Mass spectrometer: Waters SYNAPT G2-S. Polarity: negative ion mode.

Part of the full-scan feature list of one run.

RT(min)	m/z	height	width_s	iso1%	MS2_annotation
8.00	311.220	5.2e3	21	-
8.08	711.284	1.3e4	13	-
8.13	344.150	1.7e6	17	15
8.13	412.136	2.9e4	17	18
8.13	297.150	1.2e4	28	17
8.13	484.065	4.7e3	17	33
8.13	444.072	3.8e3	17	32
8.21	571.280	9.0e3	52	31
8.21	271.062	6.3e3	28	-
8.21	315.251	5.1e3	12	-
8.27	500.218	3.7e3	28	42
8.33	363.177	6.8e3	37	29
8.41	476.271	1.1e5	15	-
8.41	295.225	1.7e4	13	20
8.41	333.167	1.3e4	28	20
8.41	793.387	6.8e3	69	47
8.41	339.196	6.1e3	37	19
8.41	279.230	4.3e3	15	-
8.47	447.128	8.4e3	17	17
8.55	480.303	8.4e3	28	-
8.61	293.210	4.9e3	13	-
8.61	297.241	4.6e3	17	-
8.61	200.985	3.4e3	134	-
8.75	301.155	1.1e5	20	15
8.75	369.141	8.3e3	20	16
8.75	506.319	5.8e3	15	-
8.75	381.228	3.7e3	28	26
8.75	401.207	3.3e3	20	14
8.81	595.280	8.3e3	45	34
8.89	347.183	1.8e4	13	22
8.94	299.257	4.2e3	20	20
9.02	309.171	4.6e3	32	13
9.02	297.241	4.5e3	17	-
9.08	311.199	3.3e4	25	-
9.16	568.353	1.2e5	15	-
9.16	361.198	4.3e4	12	19
9.16	429.185	3.5e3	20	-
9.22	311.166	2.1e4	49	19	C17H27O3S-
9.22	415.244	1.3e4	24	27
9.36	327.124	1.2e4	17	-
9.36	299.257	4.6e3	17	-
9.36	429.259	4.3e3	29	29
9.36	330.171	4.0e3	57	22
9.36	655.410	3.9e3	13	-
9.42	353.139	1.7e5	12	-
9.42	321.207	7.2e3	28	21
9.50	379.154	5.6e5	13	26
9.50	279.231	7.6e4	25	-
9.50	116.928	3.3e4	45	-
9.50	351.214	1.4e4	17	-
9.56	341.139	4.1e4	17	26
9.56	117.929	3.7e3	82	-
9.64	367.154	9.9e3	20	31
9.70	431.187	6.9e3	37	35
9.76	355.155	4.1e5	15	25
9.76	353.160	1.4e4	15	-
9.76	255.231	4.3e3	15	-
9.83	381.169	3.3e4	17	30
9.89	443.290	5.6e4	12	32
9.89	369.170	6.8e3	20	-
9.97	655.411	2.0e4	16	-
10.03	100.933	7.0e3	228	-
10.17	383.185	1.2e5	16	28
10.30	409.305	1.5e4	13	-
11.37	489.207	3.7e3	36	25
11.43	421.221	6.8e4	28	20
11.43	836.566	2.0e4	16	51
11.76	317.173	1.1e4	48	21
11.98	293.177	1.6e4	44	15
12.97	331.188	5.3e3	45	28
13.24	325.181	1.2e4	97	17
13.24	568.823	3.6e3	21	-
13.30	248.959	4.2e4	20	-
13.30	112.985	3.5e4	20	-
13.30	332.918	8.9e3	17	8
13.30	484.863	6.0e3	17	10
13.30	264.933	5.5e3	61	-
13.30	704.795	5.2e3	20	-
13.30	772.781	4.9e3	17	-
13.30	788.755	4.9e3	13	24
13.30	416.878	4.5e3	25	7
13.30	636.808	4.4e3	17	10
13.30	720.768	3.6e3	17	-
13.38	316.945	3.2e4	25	-
13.38	672.847	8.2e3	20	-
13.38	391.221	5.0e3	20	26
13.44	483.265	4.4e3	12	-
13.58	224.001	3.5e3	20	-
13.64	116.928	1.9e4	16	11
13.64	258.990	1.1e4	21	7
13.64	232.975	4.6e3	16	-
13.64	200.986	3.4e3	25	-
13.78	199.996	6.9e3	28	22
